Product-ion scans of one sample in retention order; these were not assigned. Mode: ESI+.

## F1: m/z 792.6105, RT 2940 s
#mz	Abundance
146.9822	0.44
184.0729	0.93
226.9519	0.09
430.9098	0.13
587.5383	0.33
588.5447	0.17
609.5168	0.14
610.5194	0.10
707.5037	0.08
733.5125	1.00
734.5126	0.73
735.5214	0.19
755.5292	0.09
790.5328	0.18

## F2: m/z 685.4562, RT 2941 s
#mz	Abundance
146.9774	0.36
158.9597	0.36
184.0793	0.33
226.9522	1.00
343.2170	0.33
417.2602	0.33
546.2611	0.33
563.5088	0.33
577.2305	0.33
617.5146	0.31
618.5140	0.29
620.5245	0.34
655.0040	0.38

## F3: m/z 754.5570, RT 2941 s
#mz	Abundance
146.9814	1.00
147.9863	0.07
184.0730	0.62
226.9524	0.09
361.2753	0.09
362.2748	0.13
549.4818	0.23
571.4713	0.53
572.4740	0.23
573.4714	0.15
685.4371	0.08
695.4633	0.51
696.4560	0.29
697.4821	0.08

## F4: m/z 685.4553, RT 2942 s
#mz	Abundance
158.9633	0.26
226.9504	1.00
227.0897	0.19
270.9766	0.19
283.1038	0.21
355.0744	0.19
430.9025	0.29
531.2592	0.19
574.0964	0.21
588.5436	0.18
617.5086	0.36
618.5087	0.24
683.4529	0.18
683.8128	0.18

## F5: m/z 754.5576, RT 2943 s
#mz	Abundance
146.9822	1.00
184.0733	0.64
226.9490	0.10
361.2703	0.10
362.2777	0.14
549.4878	0.13
550.4824	0.12
571.4723	0.55
572.4757	0.19
573.4800	0.11
694.5065	0.10
695.4628	0.62
696.4625	0.36
697.4769	0.11

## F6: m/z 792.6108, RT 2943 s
#mz	Abundance
135.1190	0.11
146.9812	0.69
167.9770	0.13
184.0740	0.71
226.9530	0.10
394.2986	0.09
587.5339	0.28
609.5239	0.13
610.5326	0.14
729.5265	0.10
733.5158	1.00
734.5144	0.52
735.5125	0.18
766.5695	0.14

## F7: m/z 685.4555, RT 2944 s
#mz	Abundance
164.0122	0.79
226.9526	0.79
294.9361	0.83
362.9410	1.00
411.8964	1.00
415.1833	0.83
477.3586	0.92
615.3788	0.62
617.5070	0.67
619.5268	0.67
680.5672	0.79

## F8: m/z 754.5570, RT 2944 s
#mz	Abundance
146.9815	1.00
147.1244	0.06
184.0729	0.56
226.9474	0.10
362.2737	0.10
390.2748	0.06
500.3098	0.08
549.4858	0.14
571.4706	0.51
572.4735	0.10
685.4272	0.07
695.4630	0.60
696.4651	0.25
697.4684	0.13

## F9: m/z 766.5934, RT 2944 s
#mz	Abundance
146.9823	0.31
158.9629	0.10
164.0075	0.28
184.0735	1.00
226.9510	0.18
362.9254	0.20
393.2960	0.08
430.9126	0.08
561.5239	0.10
562.5282	0.06
583.5085	0.08
707.4950	0.56
708.5045	0.21
709.5020	0.08

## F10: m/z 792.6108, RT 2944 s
#mz	Abundance
146.9820	0.40
184.0734	0.69
226.9555	0.15
362.9216	0.14
587.5361	0.22
588.5504	0.10
609.5234	0.19
610.5186	0.19
728.5085	0.11
730.4877	0.10
733.5163	1.00
734.5231	0.60
735.5156	0.25
790.5338	0.25

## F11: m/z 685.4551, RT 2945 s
#mz	Abundance
139.0396	0.53
226.9516	1.00
276.9292	0.47
309.0275	0.47
437.2011	0.42
620.5440	0.44
681.5892	0.51

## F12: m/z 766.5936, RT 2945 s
#mz	Abundance
146.9816	0.17
164.0086	0.16
184.0735	1.00
185.0761	0.05
226.9501	0.13
362.9254	0.09
393.2956	0.06
430.9132	0.08
561.5218	0.13
562.5223	0.06
583.5010	0.05
707.4981	0.31
708.4991	0.14
709.4980	0.06

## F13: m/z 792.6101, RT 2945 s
#mz	Abundance
146.9814	0.54
164.0099	0.11
184.0737	0.67
185.0789	0.14
226.9522	0.10
587.5383	0.24
588.5398	0.16
609.5172	0.23
610.5240	0.16
728.5284	0.11
733.5153	1.00
734.5150	0.60
735.5246	0.17
754.5465	0.10

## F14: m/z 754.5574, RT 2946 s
#mz	Abundance
146.9815	1.00
147.9913	0.09
164.0082	0.12
184.0732	0.67
269.2304	0.08
361.2728	0.10
549.4892	0.10
571.4681	0.47
572.4764	0.27
573.4847	0.10
694.5176	0.10
695.4622	0.83
696.4654	0.56
697.4675	0.14

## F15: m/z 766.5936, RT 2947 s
#mz	Abundance
120.9662	0.06
146.9822	0.21
164.0081	0.29
184.0737	1.00
226.9524	0.11
362.9268	0.09
401.2394	0.06
561.5266	0.07
583.5054	0.08
627.5275	0.07
707.4996	0.44
708.5014	0.20
709.5157	0.06
725.5034	0.06

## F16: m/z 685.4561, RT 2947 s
#mz	Abundance
106.9525	0.43
146.9823	0.39
158.9623	0.41
164.0049	0.55
226.9527	1.00
340.2916	0.41
410.9249	0.51
477.8240	0.41
534.4813	0.45
552.8796	0.43
617.5068	0.43
619.5348	0.45
682.4882	0.45
683.5167	0.41

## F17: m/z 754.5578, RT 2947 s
#mz	Abundance
146.9816	1.00
147.9817	0.07
184.0734	0.41
361.2745	0.09
362.2734	0.07
498.2942	0.08
549.4869	0.23
570.5224	0.08
571.4694	0.46
572.4701	0.18
573.4763	0.06
695.4609	0.57
696.4631	0.20
697.4763	0.08

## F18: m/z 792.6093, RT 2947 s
#mz	Abundance
146.9815	0.45
184.0734	0.84
226.9510	0.14
393.3071	0.10
587.5438	0.29
588.5334	0.12
609.5229	0.11
610.5291	0.11
733.5124	1.00
734.5165	0.29
735.5115	0.18
754.5391	0.12
755.5366	0.11
790.5338	0.23

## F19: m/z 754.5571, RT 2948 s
#mz	Abundance
146.9821	1.00
158.9664	0.06
184.0731	0.95
226.9540	0.07
361.2733	0.09
549.4848	0.25
571.4711	0.57
572.4709	0.22
573.4865	0.13
685.4427	0.10
694.5165	0.07
695.4630	0.50
696.4662	0.36
697.4619	0.11

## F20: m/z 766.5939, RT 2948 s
#mz	Abundance
146.9833	0.13
164.0083	0.23
184.0735	1.00
226.9502	0.05
362.9258	0.09
561.5245	0.11
562.5302	0.05
583.5063	0.07
627.5428	0.04
707.4987	0.37
708.4973	0.18
709.5003	0.09

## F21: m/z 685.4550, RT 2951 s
#mz	Abundance
106.9484	0.44
135.0071	0.45
158.9658	0.36
226.9486	1.00
227.9521	0.35
255.0318	0.40
317.7631	0.44
329.2462	0.65
359.0266	0.42
371.3433	0.51
465.2171	0.49
533.2089	0.38
560.5256	0.36
617.5120	0.69

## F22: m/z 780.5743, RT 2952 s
#mz	Abundance
146.9816	1.00
147.9842	0.14
184.0737	0.88
226.9509	0.25
361.2724	0.14
362.2755	0.13
363.2761	0.14
597.4843	0.20
598.4913	0.20
599.5023	0.18
721.4780	0.32
722.4876	0.27
723.4772	0.15
766.5833	0.18

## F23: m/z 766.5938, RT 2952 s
#mz	Abundance
120.9683	0.05
146.9813	0.23
164.0086	0.21
184.0738	1.00
185.0777	0.06
226.9525	0.11
294.9392	0.05
362.9295	0.05
561.5240	0.13
562.5275	0.06
583.5082	0.06
707.4976	0.58
708.5032	0.19
709.5099	0.08

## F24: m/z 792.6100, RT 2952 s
#mz	Abundance
146.9813	0.54
147.9851	0.09
149.1426	0.07
184.0740	0.66
587.5438	0.31
588.5456	0.08
589.5539	0.08
610.5319	0.13
729.5337	0.10
732.5005	0.07
733.5112	1.00
734.5172	0.52
735.5173	0.22
790.5566	0.11

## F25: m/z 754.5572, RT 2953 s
#mz	Abundance
146.9818	1.00
184.0731	0.53
361.2709	0.06
362.2803	0.06
465.2053	0.04
549.4840	0.21
550.4940	0.04
571.4705	0.49
572.4738	0.25
573.4797	0.10
695.4574	0.57
696.4685	0.24
697.4793	0.10
698.4828	0.06

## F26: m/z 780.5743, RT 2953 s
#mz	Abundance
146.9807	1.00
162.9500	0.10
184.0720	0.48
226.9478	0.10
361.2711	0.30
362.2735	0.09
388.2867	0.11
389.3062	0.14
575.5004	0.18
597.4882	0.35
599.4968	0.11
721.4724	0.36
722.4813	0.16
725.5012	0.10

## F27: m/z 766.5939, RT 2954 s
#mz	Abundance
120.9672	0.07
146.9820	0.26
164.0076	0.19
184.0740	1.00
226.9521	0.08
362.9252	0.08
430.9135	0.07
561.5246	0.17
583.5036	0.09
584.5118	0.07
707.4990	0.73
708.5027	0.28
709.5055	0.08
725.5133	0.05

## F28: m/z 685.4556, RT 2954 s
#mz	Abundance
158.9625	0.37
164.9254	0.63
226.9522	1.00
228.9603	0.58
295.1072	0.49
329.2376	0.35
341.0257	0.47
345.1279	0.58
429.0873	0.44
461.3929	0.47
465.2147	0.51
617.5074	0.42
649.4855	0.51
671.2747	0.44

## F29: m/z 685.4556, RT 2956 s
#mz	Abundance
158.9715	0.46
226.9524	1.00
329.2430	0.41
362.9167	0.25
399.2607	0.30
401.9831	0.28
430.8975	0.20
465.2125	0.38
617.5082	0.21
618.5179	0.53
630.2550	0.24

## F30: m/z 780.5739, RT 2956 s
#mz	Abundance
135.1155	0.18
146.9818	1.00
184.0734	0.92
226.9537	0.35
361.2701	0.19
362.2770	0.16
387.2836	0.18
597.4854	0.31
598.4814	0.28
599.4857	0.18
721.4766	0.34
722.4753	0.26
723.5087	0.20
724.4794	0.21

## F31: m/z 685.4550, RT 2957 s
#mz	Abundance
226.9503	1.00
328.2244	0.34
329.2485	0.41
397.2294	0.34
409.0166	0.41
617.4430	0.36
617.5104	0.30
618.5120	0.55
619.5072	0.36
619.5641	0.36
683.5414	0.23

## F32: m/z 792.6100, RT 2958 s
#mz	Abundance
129.9838	0.08
146.9822	0.39
164.0092	0.11
184.0738	0.46
185.0720	0.10
226.9530	0.08
587.5385	0.21
588.5379	0.20
609.5212	0.25
733.5150	1.00
734.5198	0.47
735.5183	0.08
789.6268	0.09
790.5334	0.08

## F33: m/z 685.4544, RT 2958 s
#mz	Abundance
142.9346	0.43
184.0712	0.37
226.9487	1.00
265.9569	0.45
280.2743	0.41
303.1944	0.39
350.2396	0.36
431.0954	0.45
465.2130	0.36
533.1902	0.36
545.4529	0.37
617.5102	0.77
619.4949	0.36
682.4723	0.45

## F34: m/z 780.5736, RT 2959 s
#mz	Abundance
146.9807	1.00
164.0096	0.14
184.0734	0.39
465.2193	0.17
575.5045	0.15
597.4866	0.33
641.4941	0.12
721.4800	0.65
722.4812	0.39
723.4775	0.27
723.5299	0.11
724.4999	0.11
766.5577	0.14
768.6093	0.16

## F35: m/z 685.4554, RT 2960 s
#mz	Abundance
108.9499	0.35
158.9683	0.54
164.0074	0.50
174.1280	0.35
226.9518	1.00
329.2468	0.72
330.2410	0.43
357.1004	0.41
429.1205	0.35
431.0917	0.26
465.2206	0.54
617.5385	0.50
622.4775	0.35

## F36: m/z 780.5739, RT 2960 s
#mz	Abundance
146.9820	1.00
184.0728	0.34
226.9478	0.18
361.2778	0.08
362.2715	0.10
575.5068	0.10
577.5203	0.11
597.4832	0.40
599.5104	0.08
600.5080	0.09
721.4813	0.40
722.4783	0.11
723.4849	0.14
766.5820	0.09

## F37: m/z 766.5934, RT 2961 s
#mz	Abundance
146.9816	0.28
164.0092	0.27
184.0734	1.00
185.0781	0.05
226.9504	0.08
561.5250	0.22
562.5233	0.05
583.5079	0.10
584.5195	0.05
707.4982	0.79
708.4994	0.34
709.5036	0.10
725.5168	0.05

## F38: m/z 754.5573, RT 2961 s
#mz	Abundance
146.9815	1.00
184.0734	0.43
226.9502	0.05
362.2714	0.07
439.2202	0.08
478.3242	0.06
549.4890	0.18
571.4687	0.55
572.4720	0.16
573.4762	0.07
685.4300	0.07
695.4627	0.58
696.4619	0.30
697.4790	0.09

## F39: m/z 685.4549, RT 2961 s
#mz	Abundance
158.9674	0.36
164.0100	0.61
171.0137	0.39
226.9576	1.00
239.0905	0.57
329.2395	0.31
351.2303	0.36
360.0377	0.29
524.4448	0.31
531.4843	0.31
617.5208	0.64
618.1512	0.31
618.5096	0.44
619.5222	0.28

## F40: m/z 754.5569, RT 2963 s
#mz	Abundance
146.9814	1.00
184.0733	0.57
226.9496	0.08
361.2714	0.06
362.2729	0.06
549.4892	0.14
550.4973	0.11
571.4691	0.59
572.4719	0.26
573.4830	0.12
694.5093	0.06
695.4612	0.77
696.4679	0.35
697.4620	0.12

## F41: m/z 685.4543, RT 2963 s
#mz	Abundance
158.9689	0.82
226.9471	1.00
252.1570	0.40
283.1172	0.40
310.2311	0.40
315.1282	0.44
330.2554	0.46
362.9221	0.64
397.2216	0.44
449.4073	0.42
465.0338	0.46
465.2196	0.56
546.2751	0.46
621.4808	0.44

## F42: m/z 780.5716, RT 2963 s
#mz	Abundance
146.9814	0.99
184.0725	1.00
226.9460	0.12
362.2800	0.18
387.2854	0.13
397.2335	0.21
575.5049	0.24
597.4854	0.47
598.4852	0.21
601.5074	0.14
721.4838	0.36
722.4778	0.49
723.4885	0.16
754.5563	0.12

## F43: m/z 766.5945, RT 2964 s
#mz	Abundance
146.9830	0.22
164.0084	0.26
184.0732	1.00
226.9501	0.08
362.9241	0.05
561.5234	0.12
562.5226	0.07
583.5038	0.14
707.4973	0.92
708.5016	0.40
709.4994	0.08

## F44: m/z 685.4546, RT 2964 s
#mz	Abundance
164.0073	0.31
222.0873	0.39
226.9543	1.00
342.1938	0.37
355.0757	0.35
362.9283	0.37
396.3067	0.37
416.1846	0.43
465.2093	0.59
480.1689	0.37
546.2518	0.37
600.5658	0.37
618.5024	0.39
625.3724	0.43

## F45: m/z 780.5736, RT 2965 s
#mz	Abundance
146.9812	1.00
162.9524	0.11
164.9959	0.12
184.0737	0.61
226.9512	0.10
361.2751	0.10
389.2946	0.10
465.2256	0.14
597.4791	0.47
598.4865	0.16
685.4548	0.11
715.5585	0.10
721.4788	0.51
723.4872	0.32

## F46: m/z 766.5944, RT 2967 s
#mz	Abundance
120.9649	0.07
146.9823	0.35
164.0089	0.38
184.0737	1.00
226.9529	0.08
393.2952	0.05
561.5245	0.14
562.5275	0.07
583.5025	0.15
584.5116	0.07
707.4996	0.88
708.5008	0.35
709.5117	0.08

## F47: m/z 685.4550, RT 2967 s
#mz	Abundance
158.9624	1.00
176.0658	0.24
265.9670	0.25
327.0086	0.28
329.2470	0.61
331.2429	0.24
345.2204	0.28
382.2883	0.25
397.2260	0.31
429.0840	0.24
465.2275	0.24
533.7191	0.25
617.5033	0.36
628.3949	0.26

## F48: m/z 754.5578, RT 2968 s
#mz	Abundance
146.9826	1.00
184.0737	0.60
439.2202	0.06
549.4905	0.13
550.4911	0.10
571.4697	0.73
572.4729	0.26
573.4808	0.08
694.5052	0.06
695.4614	0.52
696.4684	0.34
697.4707	0.12
698.4705	0.06
752.5449	0.08

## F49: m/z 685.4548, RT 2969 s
#mz	Abundance
226.9519	1.00
284.2694	0.33
299.0789	0.31
301.2006	0.32
319.2215	0.29
339.1522	0.28
355.2584	0.32
359.0304	0.28
429.0920	0.29
465.2197	0.32
613.5077	0.31
617.5191	0.50
618.5161	0.31
658.2805	0.33

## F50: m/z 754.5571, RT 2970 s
#mz	Abundance
146.9823	1.00
164.0111	0.05
184.0734	0.42
226.9511	0.05
361.2762	0.06
549.4877	0.23
550.4891	0.09
571.4719	0.47
572.4724	0.22
573.4765	0.09
685.4374	0.05
695.4618	0.57
696.4697	0.32
697.4710	0.11

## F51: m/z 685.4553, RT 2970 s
#mz	Abundance
95.0825	0.46
106.9526	0.46
158.9700	0.48
226.9486	1.00
227.9567	0.50
242.9221	0.46
246.1479	0.54
329.2423	0.63
341.0148	0.50
344.2312	0.46
357.2662	0.46
362.9307	0.57
413.2136	0.52
465.2263	0.61

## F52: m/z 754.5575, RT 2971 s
#mz	Abundance
146.9821	1.00
147.9859	0.07
164.9877	0.07
184.0747	0.42
361.2722	0.06
549.4922	0.20
550.4984	0.08
551.4897	0.06
571.4700	0.71
572.4742	0.23
694.5149	0.06
695.4649	0.60
696.4683	0.39
697.4767	0.24

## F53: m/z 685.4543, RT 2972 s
#mz	Abundance
51.0002	0.36
184.0662	0.36
226.9493	1.00
319.2325	0.36
329.2405	0.64
331.2504	0.42
345.2132	0.44
362.9821	0.35
364.9279	0.45
465.2164	0.35
548.2667	0.35
558.4009	0.40
618.5190	0.47
627.3790	0.36

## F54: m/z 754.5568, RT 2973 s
#mz	Abundance
146.9823	1.00
164.0108	0.06
184.0729	0.51
226.9562	0.06
361.2703	0.08
362.2771	0.05
549.4873	0.23
550.4954	0.05
571.4682	0.68
572.4734	0.34
685.4355	0.06
695.4616	0.56
696.4667	0.37
697.4777	0.12

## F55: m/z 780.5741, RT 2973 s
#mz	Abundance
146.9815	1.00
184.0746	0.68
361.2789	0.11
417.2865	0.10
465.2184	0.10
575.5057	0.16
597.4852	0.48
598.4951	0.14
599.5025	0.13
695.4768	0.08
707.4816	0.09
721.4832	0.65
722.4847	0.25
723.4834	0.16

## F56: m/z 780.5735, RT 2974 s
#mz	Abundance
146.9811	0.98
164.0089	0.18
184.0727	0.48
361.2726	0.17
362.2734	0.21
363.2882	0.15
575.4974	0.15
588.5581	0.17
597.4849	0.60
598.4911	0.25
599.5035	0.24
721.4768	1.00
722.4758	0.43
723.4792	0.23

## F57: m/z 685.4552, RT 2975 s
#mz	Abundance
158.9670	0.70
209.1100	0.67
226.9545	1.00
291.1822	0.61
329.2476	0.94
330.3023	0.58
364.2438	0.91
437.1265	0.73
447.2182	0.67
465.2151	0.48
571.4462	0.58
617.5109	0.52

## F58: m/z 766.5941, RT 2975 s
#mz	Abundance
146.9817	0.33
164.0081	0.22
184.0728	0.85
226.9518	0.11
362.9219	0.05
430.9188	0.05
519.7515	0.05
561.5218	0.17
562.5255	0.07
583.5015	0.12
584.5041	0.05
707.4975	1.00
708.5001	0.49
709.4977	0.12

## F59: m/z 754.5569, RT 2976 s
#mz	Abundance
146.9812	1.00
147.9850	0.07
184.0727	0.39
361.2697	0.09
362.2766	0.07
549.4845	0.28
550.4933	0.06
571.4702	0.49
572.4749	0.23
573.4791	0.06
694.5121	0.08
695.4636	0.74
696.4603	0.27
697.4702	0.11

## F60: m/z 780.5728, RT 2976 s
#mz	Abundance
146.9810	1.00
184.0720	0.67
226.9498	0.11
361.2732	0.15
362.9308	0.13
575.5051	0.17
597.4851	0.31
598.4907	0.25
599.5097	0.14
600.5173	0.10
721.4799	0.45
722.4850	0.29
723.4875	0.16
724.4837	0.20

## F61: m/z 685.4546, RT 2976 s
#mz	Abundance
87.1237	0.51
106.9483	0.64
158.9622	0.59
226.9446	0.67
273.1704	0.51
329.2408	1.00
346.9988	0.49
362.9266	0.49
381.2969	0.79
430.9095	0.56
546.2609	0.49
617.5071	0.56
618.5122	0.38
643.3683	0.62

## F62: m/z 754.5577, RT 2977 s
#mz	Abundance
146.9820	1.00
164.0066	0.05
184.0734	0.47
361.2732	0.07
549.4866	0.18
550.4915	0.07
571.4693	0.61
572.4724	0.22
573.4778	0.08
574.4852	0.06
694.5140	0.06
695.4620	0.54
696.4648	0.30
697.4697	0.09

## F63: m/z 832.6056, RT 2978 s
#mz	Abundance
146.9842	1.00
184.0704	0.35
226.9512	0.23
329.2432	0.22
427.2822	0.18
648.5100	0.18
649.5167	0.47
650.5148	0.23
707.4891	0.37
766.5690	0.89
767.5739	0.29
773.5081	0.76
774.5184	0.64
775.5182	0.18

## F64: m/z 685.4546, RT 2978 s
#mz	Abundance
146.9774	0.75
158.9623	0.68
226.9523	0.61
242.9225	0.64
299.0684	0.68
371.0905	0.68
378.3023	0.89
399.1974	0.68
427.2816	0.89
429.0658	0.79
617.4927	1.00
622.3090	0.71
677.6819	0.82
683.4025	0.75

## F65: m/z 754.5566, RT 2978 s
#mz	Abundance
146.9815	1.00
184.0742	0.58
185.0768	0.06
362.2714	0.05
390.2745	0.05
549.4850	0.31
550.4900	0.09
571.4673	0.37
572.4684	0.29
573.4804	0.06
694.5157	0.06
695.4636	0.50
696.4686	0.33
697.4735	0.10

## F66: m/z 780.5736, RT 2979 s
#mz	Abundance
123.1162	0.10
146.9820	1.00
147.9842	0.09
164.9910	0.10
184.0725	0.53
361.2745	0.08
575.5090	0.11
597.4838	0.49
598.4824	0.23
599.4888	0.18
721.4781	0.53
722.4734	0.31
723.4931	0.24
724.4883	0.11

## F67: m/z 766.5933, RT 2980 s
#mz	Abundance
146.9821	0.31
164.0073	0.35
184.0733	0.92
226.9523	0.06
362.9280	0.05
561.5214	0.15
562.5276	0.08
583.5050	0.17
584.5089	0.08
695.4449	0.05
707.4994	1.00
708.5002	0.53
709.5045	0.15
725.4975	0.06

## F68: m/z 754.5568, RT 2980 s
#mz	Abundance
146.9819	1.00
184.0733	0.42
226.9520	0.06
439.2282	0.08
476.3172	0.05
549.4869	0.18
550.4893	0.10
570.5135	0.05
571.4683	0.70
572.4741	0.24
573.4881	0.09
695.4613	0.59
696.4697	0.29
697.4730	0.13

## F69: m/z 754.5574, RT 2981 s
#mz	Abundance
146.9816	1.00
184.0727	0.53
239.2363	0.05
329.2437	0.09
387.2855	0.05
441.2366	0.06
549.4883	0.20
550.4877	0.08
571.4679	0.50
572.4684	0.15
573.4862	0.06
695.4631	0.61
696.4665	0.23
697.4617	0.10

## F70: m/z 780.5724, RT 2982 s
#mz	Abundance
146.9818	1.00
184.0753	0.45
226.9491	0.18
361.2741	0.14
379.2932	0.10
397.2317	0.13
465.2643	0.13
575.5175	0.18
597.4855	0.42
598.4842	0.30
599.5020	0.20
721.4749	0.48
722.4864	0.23
723.4822	0.13

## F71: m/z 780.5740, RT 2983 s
#mz	Abundance
146.9813	1.00
184.0733	0.37
226.9521	0.10
232.8998	0.09
361.2737	0.08
389.3066	0.10
575.4941	0.13
597.4850	0.35
598.4877	0.19
600.4961	0.09
721.4802	0.41
722.4827	0.16
723.4846	0.23
725.4892	0.12

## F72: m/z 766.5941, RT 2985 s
#mz	Abundance
120.9656	0.08
146.9825	0.32
164.0068	0.36
184.0730	1.00
226.9495	0.22
362.9264	0.08
397.2228	0.08
561.5227	0.27
562.5229	0.13
583.5051	0.23
584.5076	0.08
707.4989	0.95
708.5004	0.46
709.5034	0.11

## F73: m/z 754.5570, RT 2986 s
#mz	Abundance
146.9814	1.00
164.0094	0.08
184.0719	0.44
362.2761	0.07
439.2172	0.07
465.2152	0.07
549.4855	0.20
550.4891	0.09
571.4677	0.51
572.4727	0.23
573.4775	0.08
695.4603	0.66
696.4689	0.44
697.4711	0.21

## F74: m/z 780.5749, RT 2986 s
#mz	Abundance
146.9811	1.00
184.0726	0.67
226.9548	0.18
361.2751	0.27
362.2795	0.14
575.5063	0.13
597.4843	0.49
598.4896	0.29
599.4944	0.16
721.4765	0.55
722.4830	0.28
723.4902	0.17
725.5076	0.22
756.5556	0.11

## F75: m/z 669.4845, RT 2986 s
#mz	Abundance
226.9520	0.51
329.2374	0.10
355.2542	0.09
362.9231	0.15
430.9208	0.12
465.2157	1.00
466.2153	0.17
544.4410	0.09
601.1761	0.14
601.4641	0.13
602.1794	0.09
665.5697	0.30
666.5729	0.34
667.5699	0.13

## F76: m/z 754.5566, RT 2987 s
#mz	Abundance
146.9815	1.00
184.0740	0.62
226.9510	0.11
361.2689	0.06
465.2142	0.07
549.4844	0.21
550.4869	0.06
571.4701	0.46
572.4709	0.18
573.4758	0.06
694.5251	0.07
695.4597	0.67
696.4624	0.17
698.4752	0.08

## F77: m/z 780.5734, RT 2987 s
#mz	Abundance
146.9811	1.00
184.0727	0.33
226.9496	0.14
362.2794	0.13
389.2993	0.14
524.3058	0.12
597.4824	0.43
598.4836	0.17
599.5013	0.18
601.5131	0.12
721.4761	0.69
722.4824	0.29
723.4828	0.13
734.5124	0.12

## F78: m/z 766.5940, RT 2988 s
#mz	Abundance
120.9668	0.06
146.9814	0.29
164.0085	0.31
184.0739	1.00
185.0735	0.07
226.9520	0.19
362.9245	0.09
561.5236	0.20
562.5215	0.09
583.5109	0.13
584.5204	0.07
707.4985	0.68
708.5013	0.42
709.5074	0.09

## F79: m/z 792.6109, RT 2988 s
#mz	Abundance
146.9809	0.28
184.0730	0.65
185.0748	0.12
226.9463	0.10
294.9379	0.09
362.9243	0.10
587.5490	0.22
609.5174	0.17
610.5314	0.13
733.5142	1.00
734.5184	0.48
789.5734	0.09
790.5235	0.27
790.5731	0.14

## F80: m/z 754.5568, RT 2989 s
#mz	Abundance
146.9818	1.00
147.9854	0.06
164.9923	0.06
184.0736	0.57
226.9497	0.05
390.2703	0.05
549.4874	0.19
571.4695	0.33
572.4698	0.23
573.4719	0.07
694.5121	0.06
695.4633	0.54
696.4628	0.15
697.4760	0.07

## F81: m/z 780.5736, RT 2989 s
#mz	Abundance
146.9814	1.00
184.0723	0.53
226.9502	0.20
361.2708	0.13
392.3041	0.08
575.5029	0.10
597.4884	0.33
598.4928	0.11
599.4958	0.15
721.4779	0.53
722.4852	0.25
723.4774	0.10
735.5193	0.09
766.6064	0.09

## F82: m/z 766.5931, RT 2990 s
#mz	Abundance
146.9829	0.21
164.0084	0.36
184.0740	1.00
226.9520	0.19
362.9277	0.17
430.9150	0.09
465.2303	0.05
491.2347	0.06
561.5226	0.19
562.5309	0.09
583.5063	0.09
707.4974	0.63
708.5021	0.30
709.5045	0.08

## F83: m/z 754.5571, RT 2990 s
#mz	Abundance
146.9820	1.00
148.9849	0.07
158.9619	0.09
164.0066	0.09
184.0739	0.71
226.9507	0.14
362.9313	0.07
549.4921	0.15
550.4913	0.09
571.4705	0.37
572.4741	0.18
695.4635	0.60
696.4612	0.20
697.4686	0.11

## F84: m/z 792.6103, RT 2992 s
#mz	Abundance
146.9813	0.40
164.0096	0.11
184.0742	0.52
226.9510	0.29
587.5413	0.35
588.5474	0.09
609.5228	0.17
695.4579	0.10
730.4918	0.10
731.4956	0.10
733.5144	1.00
734.5233	0.50
735.5170	0.19
790.5359	0.13

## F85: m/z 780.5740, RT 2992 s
#mz	Abundance
146.9817	1.00
158.9640	0.12
184.0746	0.56
226.9520	0.54
361.2756	0.14
430.9183	0.16
465.2188	0.11
597.4849	0.40
598.4890	0.20
599.4830	0.12
721.4788	0.54
722.4829	0.31
724.4418	0.10
724.5173	0.11

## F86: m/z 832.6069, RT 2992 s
#mz	Abundance
146.9804	0.50
184.0703	0.29
226.9516	0.84
341.3049	0.32
362.9269	0.69
430.9134	0.68
491.2324	0.27
649.5171	0.85
650.5167	0.34
707.5078	0.42
766.5744	1.00
767.5871	0.65
773.5055	0.44
774.5065	0.27

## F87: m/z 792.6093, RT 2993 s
#mz	Abundance
120.9681	0.15
146.9817	0.62
164.0055	0.13
184.0724	1.00
226.9503	0.16
362.9332	0.12
587.5383	0.29
588.5341	0.11
609.5246	0.18
610.5217	0.14
733.5132	0.75
734.5114	0.34
735.5181	0.16
790.5319	0.15

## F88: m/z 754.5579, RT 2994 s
#mz	Abundance
146.9810	1.00
158.9686	0.11
184.0733	0.77
226.9514	0.12
361.2702	0.09
362.2732	0.08
549.4852	0.20
550.4892	0.09
571.4704	0.49
572.4709	0.25
694.5225	0.11
695.4620	0.62
696.4664	0.28
697.4892	0.08

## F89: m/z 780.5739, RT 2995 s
#mz	Abundance
146.9820	1.00
158.9645	0.23
184.0737	0.66
185.0772	0.17
226.9531	0.54
362.2729	0.23
362.9265	0.42
478.3318	0.20
597.4833	0.83
598.4871	0.42
599.5026	0.25
600.5148	0.21
721.4750	0.85
723.4925	0.20

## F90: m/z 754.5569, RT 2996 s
#mz	Abundance
105.0672	0.08
146.9816	1.00
184.0723	0.46
226.9495	0.20
361.2758	0.12
362.9273	0.08
441.2492	0.08
478.3277	0.08
549.4857	0.15
571.4689	0.51
572.4748	0.20
695.4604	0.39
696.4650	0.28
697.4700	0.08

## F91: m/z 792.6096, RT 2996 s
#mz	Abundance
146.9822	0.31
164.0047	0.15
184.0732	0.84
226.9515	0.34
294.9328	0.13
362.9312	0.15
430.9091	0.15
587.5405	0.26
609.5123	0.18
610.5234	0.12
733.5096	1.00
734.5243	0.32
754.5248	0.22
790.5347	0.20

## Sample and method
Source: Homo sapiens
MS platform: maXis
This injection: method: maXis instrument, HPLC; material: sputum; clinical group: cystic fibrosis
Project: CF sputum HPLC CF v non-CF maxis
